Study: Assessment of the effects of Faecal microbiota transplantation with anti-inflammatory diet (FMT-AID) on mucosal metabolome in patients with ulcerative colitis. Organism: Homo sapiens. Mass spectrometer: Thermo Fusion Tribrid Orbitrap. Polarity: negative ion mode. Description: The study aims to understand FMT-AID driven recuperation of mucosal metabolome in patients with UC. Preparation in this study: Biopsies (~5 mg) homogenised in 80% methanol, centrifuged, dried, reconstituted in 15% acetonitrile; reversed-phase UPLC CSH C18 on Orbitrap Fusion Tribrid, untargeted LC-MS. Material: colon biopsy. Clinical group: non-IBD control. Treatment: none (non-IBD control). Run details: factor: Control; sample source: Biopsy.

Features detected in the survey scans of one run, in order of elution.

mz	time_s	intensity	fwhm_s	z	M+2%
399.1856	656	2.4e4	12	-	-
520.2670	657	1.7e5	7	-	-
534.3194	657	9.3e4	10	1	-
249.1863	657	8.7e4	7	-	-
365.2705	657	7.8e4	7	-	-
329.2703	657	7.1e4	14	1	-
115.9230	657	5.5e4	10	-	-
381.1962	657	3.8e4	9	-	-
512.3392	657	3.4e4	5	-	-
566.2571	657	3.1e4	7	-	-
116.9307	657	2.9e4	16	-	-
650.4600	657	2.7e4	7	-	-
463.3441	657	2.5e4	31	-	-
614.3476	659	1.1e5	7	-	-
431.1959	659	8.0e4	9	-	-
146.9659	659	6.9e4	7	-	-
373.2369	659	6.6e4	7	-	-
402.1644	659	6.4e4	7	-	-
428.1881	659	5.5e4	10	-	-
369.1599	659	4.9e4	7	-	-
470.1988	659	3.9e4	10	-	-
524.3375	659	3.9e4	7	-	-
419.2399	659	3.7e4	7	-	-
571.2887	659	3.2e4	10	-	-
412.1933	659	3.1e4	9	-	-
537.4174	659	3.1e4	19	-	-
433.1914	659	3.0e4	9	-	-
146.9233	659	2.8e4	17	-	-
539.4347	659	2.8e4	9	-	-
130.9466	659	2.4e4	9	-	-
319.1921	659	2.3e4	24	-	-
208.9216	659	2.3e4	7	-	-
465.3595	659	2.2e4	12	-	-
489.3599	659	1.8e4	12	-	-
103.0400	659	1.7e4	17	-	-
195.1392	659	1.5e4	26	-	-
485.2816	661	2.8e5	14	1	26
617.4187	661	2.2e5	9	1	-
581.2565	661	2.2e5	5	1	-
512.3008	661	2.1e5	12	1	-
719.5364	661	1.0e5	9	1	-
615.4027	661	9.3e4	7	-	-
351.2525	661	9.1e4	10	-	-
676.3074	661	7.0e4	9	-	-
587.3751	661	4.9e4	7	-	-
598.2917	661	4.2e4	16	-	-
510.3219	661	3.9e4	12	-	-
389.2707	661	2.3e4	16	-	-
626.2783	663	2.3e5	10	1	-
540.3079	663	2.1e5	9	1	-
557.3222	663	1.7e5	10	-	-
540.3581	663	1.7e5	16	1	-
540.3644	663	1.1e5	7	-	-
612.2628	663	9.9e4	16	1	-
325.2390	663	6.9e4	14	1	-
398.3285	663	5.6e4	9	-	-
277.1234	663	2.9e4	35	-	-
276.1610	663	2.0e4	15	-	-
166.0146	663	1.4e4	17	-	-
135.0828	664	4.5e4	9	-	-
508.3422	664	4.2e4	9	-	-
135.0844	664	2.6e4	9	-	-
123.3436	666	6.7e4	7	-	-
540.3008	666	5.2e4	10	-	-
113.0696	666	4.3e4	9	-	-
478.3117	666	3.6e4	9	-	-
271.2285	668	3.0e5	9	-	-
552.2047	668	2.3e5	7	1	-
452.2986	668	1.8e5	9	-	-
368.2816	668	1.6e5	5	-	-
281.2402	668	7.5e4	9	-	-
257.2127	668	7.4e4	9	-	-
355.2652	668	6.7e4	9	-	-
166.9987	668	4.0e4	23	-	-
281.2569	668	3.5e4	9	-	-
467.3746	668	3.4e4	16	-	-
610.3259	668	2.6e4	17	-	-
311.2600	668	2.1e4	7	-	-
251.0929	668	2.1e4	86	-	-
327.2911	668	1.7e4	12	-	-
412.3446	668	1.5e4	7	-	-
563.5059	669	2.3e5	7	1	-
494.3628	669	1.8e5	14	1	-
400.1487	669	1.2e5	7	-	-
646.4288	669	1.2e5	7	1	-
417.2244	669	1.1e5	7	-	-
468.1831	669	1.0e5	9	1	-
528.2732	669	9.3e4	5	-	-
530.2861	669	8.3e4	7	-	-
379.1806	669	8.0e4	9	-	-
429.1806	669	7.6e4	9	-	-
588.2545	669	6.2e4	5	-	-
513.3241	669	6.0e4	7	-	-
426.1725	669	5.6e4	9	-	-
424.2850	669	5.4e4	7	-	-
180.9731	669	4.9e4	9	-	-
411.2080	669	4.0e4	7	-	-
519.2525	669	3.8e4	7	-	-
512.3379	669	3.5e4	7	-	-
396.1984	669	3.5e4	7	-	-
431.1754	669	2.9e4	9	-	-
560.2094	669	2.7e4	9	-	-
454.2035	669	2.7e4	11	-	-
70.3120	669	2.5e4	9	-	-
285.2438	669	2.5e4	9	-	-
339.1738	669	2.2e4	33	-	-
410.1775	669	2.2e4	19	-	-
483.2744	669	1.5e4	11	-	-
433.2734	669	1.4e4	73	-	-
500.2797	671	3.1e5	7	1	-
293.1761	671	1.9e5	7	1	-
403.3076	671	1.7e5	7	-	-
717.4115	671	1.6e5	5	-	-
564.3321	671	1.3e5	7	-	-
393.2787	671	1.3e5	7	-	-
758.4255	671	1.2e5	9	1	-
492.3472	671	1.1e5	7	1	-
327.2338	671	1.1e5	7	-	-
249.1500	671	1.0e5	14	1	-
435.2511	671	9.8e4	7	-	-
321.2443	671	6.8e4	11	-	-
248.9609	671	6.4e4	9	-	-
374.2459	671	6.3e4	9	-	-
311.2233	671	4.6e4	9	-	-
299.2022	671	4.0e4	9	-	-
491.3605	671	3.3e4	37	1	-
316.9485	671	3.1e4	9	-	-
584.3590	671	2.2e4	12	-	-
315.2547	671	1.9e4	7	-	-
173.0819	671	1.6e4	33	-	-
652.2942	673	1.5e5	14	1	-
77.3814	673	1.4e5	7	-	-
399.2763	673	1.3e5	5	1	-
558.3159	673	1.1e5	9	-	-
638.2785	673	6.5e4	9	-	-
496.3050	673	4.6e4	5	-	-
550.3533	673	3.6e4	5	-	-
251.2020	673	3.5e4	7	-	-
389.2474	673	2.9e4	5	-	-
448.2846	675	2.9e5	10	-	-
506.3263	675	1.9e5	9	1	-
583.3379	675	1.1e5	9	-	-
77.2698	675	9.4e4	7	-	-
513.0644	675	5.9e4	5	-	-
479.2762	677	8.7e4	9	-	-
239.0600	677	7.9e4	7	-	-
119.5737	677	5.5e4	10	-	-
129.8842	677	5.3e4	7	-	-
119.6992	677	4.5e4	7	-	-
313.0793	677	2.3e4	9	-	-
299.0316	677	2.2e4	26	-	-
119.8237	677	1.9e4	7	-	-
478.2700	678	1.1e5	9	1	-
478.3223	678	7.6e4	10	-	-
576.2259	678	3.0e4	7	-	-
475.2082	678	2.6e4	7	-	-
478.3393	678	2.6e4	7	-	-
481.4149	678	2.4e4	7	-	-
541.2910	678	1.7e4	7	-	-
431.1911	680	2.5e5	9	1	-
478.3163	680	2.0e5	10	1	-
504.3107	680	1.9e5	7	-	-
361.2160	680	1.5e5	9	1	30
616.3637	680	1.4e5	5	-	-
614.2701	680	7.5e4	9	-	-
462.3004	680	6.6e4	10	-	-
536.2543	680	5.4e4	9	-	-
119.5751	680	2.6e4	16	-	-
563.2739	680	2.4e4	5	-	-
263.1657	680	1.6e4	35	-	-
592.3250	682	7.9e4	5	-	-
514.3075	682	6.8e4	5	-	-
534.3583	682	6.4e4	7	-	-
399.2523	682	6.0e4	7	-	-
434.3064	682	5.2e4	7	-	-
367.2427	682	2.2e4	14	-	-
344.2814	683	1.7e5	7	-	-
173.4676	683	4.1e4	25	-	-
437.2679	685	1.1e5	9	-	-
135.8947	685	7.5e4	14	-	-
109.1965	685	6.3e4	7	-	-
534.2149	685	5.2e4	7	-	-
132.9002	685	3.3e4	14	-	-
544.3179	685	2.8e4	12	-	-
622.3354	685	2.6e4	14	-	-
494.3264	685	1.8e4	11	-	-
419.3025	687	2.8e5	9	1	-
136.8916	687	2.3e5	16	-	-
436.3024	687	2.2e5	11	1	-
309.2804	687	1.6e5	14	1	-
327.1275	687	1.4e5	9	-	-
227.2018	687	1.4e5	9	-	-
436.3079	687	1.2e5	11	-	-
409.2060	687	1.1e5	9	1	-
325.2178	687	9.8e4	7	-	-
417.3338	687	8.4e4	9	1	-
409.2730	687	8.2e4	9	-	-
109.0710	687	8.1e4	11	-	-
301.2280	687	7.0e4	9	-	-
436.3178	687	5.5e4	7	-	-
